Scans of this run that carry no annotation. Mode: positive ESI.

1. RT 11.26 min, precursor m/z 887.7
strong (>30%): 591.3 592.3 609.3 887.6
medium (5-30%): 531.2 549.2 559.2 593.3 608.3 610.3

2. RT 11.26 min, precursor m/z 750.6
strong (>30%): 709.4 710.4 711.4
medium (5-30%): 159.0 226.9 228.0 577.5 712.4 713.4 747.8

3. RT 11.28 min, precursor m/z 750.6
strong (>30%): 709.4 710.4 711.4
medium (5-30%): 226.9 362.9 693.4 712.4 713.4 747.9 750.5

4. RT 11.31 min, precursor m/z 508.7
strong (>30%): 508.6
medium (5-30%): 186.1 209.0 227.0 243.3 301.7 306.9 505.3 506.6 508.4

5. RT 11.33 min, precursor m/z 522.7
strong (>30%): 522.6
medium (5-30%): 184.9 388.8 520.6
weak (<5%): 174.7 226.9 270.3 285.3 519.3 519.9

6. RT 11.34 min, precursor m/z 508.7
strong (>30%): 508.6
medium (5-30%): 328.2 371.2 439.1
weak (<5%): 92.8 284.3 315.2 318.8 464.6 494.7

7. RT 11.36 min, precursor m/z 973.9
strong (>30%): 227.0 362.9 973.7
medium (5-30%): 418.2 430.9 631.2 838.8 971.6 971.7 971.8

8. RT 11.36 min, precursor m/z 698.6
strong (>30%): 226.9 430.9
medium (5-30%): 119.1 159.0 294.9 362.9 498.9 566.9 634.9 698.5

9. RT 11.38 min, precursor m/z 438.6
strong (>30%): 438.5
weak (<5%): 144.0 174.1 226.9 269.5 338.3 346.7 371.2 418.3 438.6

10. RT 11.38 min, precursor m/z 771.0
strong (>30%): 226.9 430.9 498.9
medium (5-30%): 159.0 195.0 361.0 362.9 417.0 566.9 634.9

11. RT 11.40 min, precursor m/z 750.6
strong (>30%): 709.4 710.4 711.4
medium (5-30%): 712.4
weak (<5%): 693.3 713.4 750.4

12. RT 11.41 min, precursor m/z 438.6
strong (>30%): 438.5
weak (<5%): 200.0 200.9 215.2 246.0 270.3 358.1 371.2 429.9 438.6

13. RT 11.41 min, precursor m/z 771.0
strong (>30%): 227.0 498.9
medium (5-30%): 159.0 362.9 417.0 430.9 473.1 561.5 566.9 634.9

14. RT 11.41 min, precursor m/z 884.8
strong (>30%): 591.3 592.3 609.3
medium (5-30%): 531.2 548.2 549.2 559.2 560.2 608.3 610.3

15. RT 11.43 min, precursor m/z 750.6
strong (>30%): 709.4 710.4 711.4
medium (5-30%): 712.4 713.4
weak (<5%): 693.3 695.3 750.4

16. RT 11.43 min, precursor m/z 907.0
strong (>30%): 227.0 537.2 555.2 581.2 587.3 588.3 613.2 631.3 632.3
medium (5-30%): 511.2

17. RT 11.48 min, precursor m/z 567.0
strong (>30%): 159.0 227.0 294.9 362.9 430.9
medium (5-30%): 184.9 212.2 228.0 282.3 467.6

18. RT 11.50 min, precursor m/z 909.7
strong (>30%): 537.2 555.2 631.2 909.5
medium (5-30%): 226.9 538.2 581.2 587.3 613.2 632.3

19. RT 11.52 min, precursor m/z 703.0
strong (>30%): 159.0 226.9 430.9
medium (5-30%): 345.2 346.2 362.9 401.2 498.9 566.9 699.5

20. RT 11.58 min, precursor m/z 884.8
strong (>30%): 531.2 591.3 592.3 609.3 610.3
medium (5-30%): 548.2 549.2 559.2 560.2 608.3

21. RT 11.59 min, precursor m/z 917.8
strong (>30%): 917.6
medium (5-30%): 226.9 362.9 431.9 503.2 807.5 857.6 858.6 859.6 914.7

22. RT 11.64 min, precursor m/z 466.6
strong (>30%): 466.5
medium (5-30%): 139.4 159.0 226.9 240.3 281.1 362.9 463.8 464.3 464.5

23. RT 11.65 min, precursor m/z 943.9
strong (>30%): 159.0 227.0 362.9 430.9 503.2 534.3 535.3 593.3 940.7 943.7

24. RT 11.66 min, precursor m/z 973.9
strong (>30%): 226.9 430.9 973.7
medium (5-30%): 362.9 635.2 702.9 838.8 909.5 910.6 970.7

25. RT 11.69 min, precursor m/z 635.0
strong (>30%): 159.0 227.0 362.9 430.9 498.9
medium (5-30%): 160.0 228.0 363.0 558.6 633.4

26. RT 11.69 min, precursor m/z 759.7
strong (>30%): 759.6
medium (5-30%): 159.0 227.0 352.9 420.9 494.3 647.5 699.8 756.5 757.0

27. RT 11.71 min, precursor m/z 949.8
strong (>30%): 534.2 534.3 593.3 949.6
medium (5-30%): 503.2 504.3 535.3 594.3 622.3 707.3

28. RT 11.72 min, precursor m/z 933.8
strong (>30%): 227.0 517.3 621.3 933.6
medium (5-30%): 503.2 518.3 534.3 565.2 579.3 589.2

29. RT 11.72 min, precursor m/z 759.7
strong (>30%): 226.9 759.6
medium (5-30%): 135.1 159.0 362.9 382.2 423.2 488.9 647.4 648.5

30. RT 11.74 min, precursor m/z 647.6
strong (>30%): 647.4
medium (5-30%): 131.7 226.9 362.9 447.1 535.3 577.4 607.2 644.9 647.5

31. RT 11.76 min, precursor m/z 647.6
strong (>30%): 535.4 647.6
medium (5-30%): 227.0 363.0 536.4 568.0 591.5 603.3 631.4 645.6

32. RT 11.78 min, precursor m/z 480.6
strong (>30%): 480.6
medium (5-30%): 228.3 270.4 346.8 438.5
weak (<5%): 190.2 252.3 283.2 284.3 343.2

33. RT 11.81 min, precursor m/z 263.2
strong (>30%): 261.1 263.1
medium (5-30%): 60.4 67.2 99.9 112.8 130.0 164.4 229.8 263.2

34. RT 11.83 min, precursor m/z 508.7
strong (>30%): 508.6
medium (5-30%): 194.9 227.0 257.3 270.9 303.0 362.9 379.8 466.5 505.5

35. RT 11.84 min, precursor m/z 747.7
strong (>30%): 709.4 710.4 711.4 747.5
medium (5-30%): 226.9 251.1 463.2 575.4 744.5 747.6

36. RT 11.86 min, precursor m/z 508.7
strong (>30%): 508.6
medium (5-30%): 133.1 185.9 256.3 256.3 411.4 438.2 439.2 490.5 508.7

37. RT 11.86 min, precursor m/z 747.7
strong (>30%): 709.4 710.4 747.5
medium (5-30%): 205.1 226.9 251.1 687.5 711.4 711.5 712.4

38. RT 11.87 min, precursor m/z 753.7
strong (>30%): 709.4 710.4 711.4 712.4
medium (5-30%): 227.0 362.9 497.3 647.4 710.5 713.4

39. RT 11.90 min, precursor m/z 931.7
strong (>30%): 551.3 931.6
medium (5-30%): 227.0 517.3 519.3 552.3 553.3 621.3 844.5 871.5

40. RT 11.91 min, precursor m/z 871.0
strong (>30%): 226.9 430.9
medium (5-30%): 159.0 214.9 431.9 499.9 566.9 634.9 867.6 868.6

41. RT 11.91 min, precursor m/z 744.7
strong (>30%): 226.9 233.1 251.1 269.1 744.5
medium (5-30%): 205.1 463.2 494.6 688.5 709.4

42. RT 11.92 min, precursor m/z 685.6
strong (>30%): 685.4
weak (<5%): 159.0 227.0 275.4 379.9 431.4 498.9 518.8 675.7 683.6

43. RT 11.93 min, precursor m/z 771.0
strong (>30%): 159.0 227.0 498.9
medium (5-30%): 228.0 362.9 430.9 566.9 634.9 663.4 703.5

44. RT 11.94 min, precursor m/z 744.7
strong (>30%): 233.1 251.1 252.1 362.9 515.3 632.4 688.5 709.4 742.5 744.5

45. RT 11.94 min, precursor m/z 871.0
strong (>30%): 226.9 362.9
medium (5-30%): 159.0 220.3 430.9 498.9 566.9 568.9 867.6 868.6

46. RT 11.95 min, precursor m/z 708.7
strong (>30%): 439.2 495.3 496.3 551.3 552.3 663.5 708.5
medium (5-30%): 497.3 607.4 664.5

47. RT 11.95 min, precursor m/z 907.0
strong (>30%): 226.9 581.2 631.3
medium (5-30%): 159.0 498.9 537.2 555.2 613.2 702.9 770.9

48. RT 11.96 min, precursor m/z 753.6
strong (>30%): 685.4 686.4 709.4 710.4 711.4
medium (5-30%): 227.0 687.5 712.4 749.5 753.4

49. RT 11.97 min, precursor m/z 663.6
strong (>30%): 439.2 495.3 496.3 607.4 663.5
medium (5-30%): 226.9 294.9 430.9 440.2 661.5

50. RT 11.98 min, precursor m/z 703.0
strong (>30%): 159.0 227.0 362.9 430.9 495.3 551.3 663.5 701.4
medium (5-30%): 432.9 439.2

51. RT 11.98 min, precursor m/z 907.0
strong (>30%): 227.0 362.9 430.9 631.3 632.3 770.9 904.6
medium (5-30%): 249.2 294.9 906.8

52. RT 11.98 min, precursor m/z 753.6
strong (>30%): 685.4 686.4 709.4 711.4
medium (5-30%): 159.0 227.0 687.4 710.4 712.4 753.4

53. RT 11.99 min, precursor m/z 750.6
strong (>30%): 685.4 686.4 709.4 711.4
medium (5-30%): 663.5 687.4 710.4 712.4 747.5 750.5

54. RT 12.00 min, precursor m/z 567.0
strong (>30%): 159.0 226.9 362.9
medium (5-30%): 228.0 246.3 294.9 328.4 430.9 532.9 564.6

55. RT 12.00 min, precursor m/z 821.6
strong (>30%): 685.4 686.4
medium (5-30%): 149.1 161.1 226.9 362.9 378.9 498.9 750.3 821.6

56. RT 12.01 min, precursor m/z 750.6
strong (>30%): 685.4 686.4 709.4 710.4 711.4
medium (5-30%): 216.4 687.4 712.4 747.5 748.5

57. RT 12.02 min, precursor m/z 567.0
strong (>30%): 159.0 226.9 362.9 430.9
medium (5-30%): 91.0 294.9 295.9 504.9 533.3 566.6

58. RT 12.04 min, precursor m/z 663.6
strong (>30%): 661.5 663.5
medium (5-30%): 225.1 362.9 430.9 439.2 495.3 496.3 607.4 608.4

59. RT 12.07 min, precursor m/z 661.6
strong (>30%): 661.6
medium (5-30%): 159.0 161.1 207.1 225.1 377.3 439.3 489.4 495.4 549.5

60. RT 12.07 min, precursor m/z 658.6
strong (>30%): 179.1 225.1 601.6
medium (5-30%): 161.1 189.1 439.3 489.4 549.5 656.6 658.7

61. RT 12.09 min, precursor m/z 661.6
strong (>30%): 661.8
medium (5-30%): 179.2 207.2 225.2 226.2 489.5 549.6 601.7 602.7 658.8

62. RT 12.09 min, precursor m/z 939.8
strong (>30%): 227.1 557.5 573.5 574.5 629.5 661.6 662.6 940.0
medium (5-30%): 504.5 568.5

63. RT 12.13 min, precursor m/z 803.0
strong (>30%): 146.2 227.1 431.1
medium (5-30%): 136.2 159.0 295.1 363.1 499.1 567.1 635.2

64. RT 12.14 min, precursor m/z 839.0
strong (>30%): 227.1 431.1 567.1 635.2 703.2
medium (5-30%): 159.0 228.1 363.1 499.1 771.2

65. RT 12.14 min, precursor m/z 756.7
strong (>30%): 227.1 363.1 535.6 756.9
medium (5-30%): 159.0 320.3 647.7 685.8 686.7 757.0

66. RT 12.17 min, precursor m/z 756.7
strong (>30%): 227.1 320.3 756.9
medium (5-30%): 584.7 647.7 685.7 696.8 712.7 713.7 754.9

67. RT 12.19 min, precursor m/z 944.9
strong (>30%): 574.5 575.5 941.0 942.0 943.0 945.2
medium (5-30%): 431.1 573.5 593.5 602.5

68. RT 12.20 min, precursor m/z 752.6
strong (>30%): 227.1 685.7 709.7 710.7 711.7 712.7
medium (5-30%): 274.3 584.6 696.8 752.8

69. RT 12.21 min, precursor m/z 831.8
strong (>30%): 832.0
medium (5-30%): 159.0 227.1 607.6 719.8 719.9 720.8 721.8
weak (<5%): 589.6 773.9

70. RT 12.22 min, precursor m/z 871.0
strong (>30%): 227.1
medium (5-30%): 98.6 228.1 363.1 431.1 567.1 589.5 667.0 868.0 871.1

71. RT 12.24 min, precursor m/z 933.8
strong (>30%): 573.5 629.5 934.0
medium (5-30%): 227.1 557.5 661.6 859.9 902.0 903.0 932.1

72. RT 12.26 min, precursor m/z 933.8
strong (>30%): 503.5 573.5 629.5 661.6 932.1 934.0
medium (5-30%): 227.1 574.5 902.0 903.0

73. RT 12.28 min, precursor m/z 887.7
strong (>30%): 591.5 609.5 888.0
medium (5-30%): 531.5 549.5 559.5 592.5 593.5 610.6 888.1

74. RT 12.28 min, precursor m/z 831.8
strong (>30%): 832.0
medium (5-30%): 227.1 228.1 239.2 267.2 285.2 421.1 431.1 719.8 720.8

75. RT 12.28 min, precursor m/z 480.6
strong (>30%): 480.8
medium (5-30%): 228.3 238.3 247.3 274.3 284.4 354.5 372.8 442.5 480.5

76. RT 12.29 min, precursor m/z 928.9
strong (>30%): 227.1 480.5 503.5 551.5 859.9 874.9 902.0 927.1 929.1 929.2

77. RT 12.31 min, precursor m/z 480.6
strong (>30%): 480.8
medium (5-30%): 130.2 153.2 217.0 242.4 248.7 256.4 296.5 476.2 478.7

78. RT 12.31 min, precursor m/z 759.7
strong (>30%): 756.9 757.9 759.9
medium (5-30%): 227.1 363.1 431.1 535.6 647.7 757.4 759.4

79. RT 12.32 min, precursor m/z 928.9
strong (>30%): 227.1 431.1 815.9 902.0 926.0 926.0 927.1 927.3 929.0 929.1

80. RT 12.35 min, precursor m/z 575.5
strong (>30%): 575.7
medium (5-30%): 242.3 351.3 379.2 463.5 464.5 513.8 573.7 573.9 575.6

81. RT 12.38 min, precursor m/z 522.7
strong (>30%): 522.8
medium (5-30%): 270.4 480.7 522.7
weak (<5%): 228.3 228.3 481.7 498.2 520.8 522.6

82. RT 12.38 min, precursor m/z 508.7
strong (>30%): 508.8
medium (5-30%): 102.1 171.0 241.1 356.5 371.8 408.6 439.4 506.8 508.9

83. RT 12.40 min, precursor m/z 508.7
strong (>30%): 508.8 508.8
medium (5-30%): 153.0 256.4 308.4 439.4 459.3 464.7 480.7 493.8

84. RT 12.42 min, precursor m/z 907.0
strong (>30%): 159.0 227.1 537.5 538.5 581.5 631.5 632.5
medium (5-30%): 363.1 555.5 587.5

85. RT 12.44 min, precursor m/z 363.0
strong (>30%): 159.0 227.1
medium (5-30%): 71.0 91.0 92.0 148.1 228.1 359.4 360.4 361.4

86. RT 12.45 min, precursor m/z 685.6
strong (>30%): 685.7
medium (5-30%): 135.0 159.0 214.3 227.1 346.5 363.1 460.3 685.8
weak (<5%): 159.0

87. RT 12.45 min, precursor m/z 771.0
strong (>30%): 227.1 363.1 431.1
medium (5-30%): 159.0 195.1 295.1 499.1 500.1 567.1 635.2

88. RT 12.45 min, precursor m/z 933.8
strong (>30%): 573.5 629.5 661.6 932.1 934.0
medium (5-30%): 501.5 503.5 557.5 574.5 601.5

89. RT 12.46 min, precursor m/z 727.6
strong (>30%): 685.8 686.7
medium (5-30%): 159.0 227.1 264.2 421.1 499.1 649.6 687.8 727.8

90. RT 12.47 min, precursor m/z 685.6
strong (>30%): 685.7
medium (5-30%): 159.0 227.1 311.4 377.3 395.0 447.3 535.1 551.0 683.7

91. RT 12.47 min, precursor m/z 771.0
strong (>30%): 227.1 431.1 499.1 567.1
medium (5-30%): 159.0 195.1 363.1 432.1 635.2 771.2

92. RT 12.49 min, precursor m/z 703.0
strong (>30%): 227.1 363.1 431.1
medium (5-30%): 53.6 159.0 295.1 432.1 494.9 499.1 567.1

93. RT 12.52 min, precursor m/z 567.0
strong (>30%): 159.0 227.0 363.0 431.0
medium (5-30%): 47.3 295.0 432.0 521.7 564.7 566.7

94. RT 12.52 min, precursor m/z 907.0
strong (>30%): 227.0 631.4
medium (5-30%): 537.3 555.3 581.3 582.3 613.4 632.4 635.0 703.0

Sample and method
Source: Cyanobacteria
Instrument: maXis
Preparation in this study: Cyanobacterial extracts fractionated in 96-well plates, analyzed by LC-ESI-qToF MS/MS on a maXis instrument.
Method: LC-ESI-qToF MS/MS, maXis
Data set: Cyanobacteria
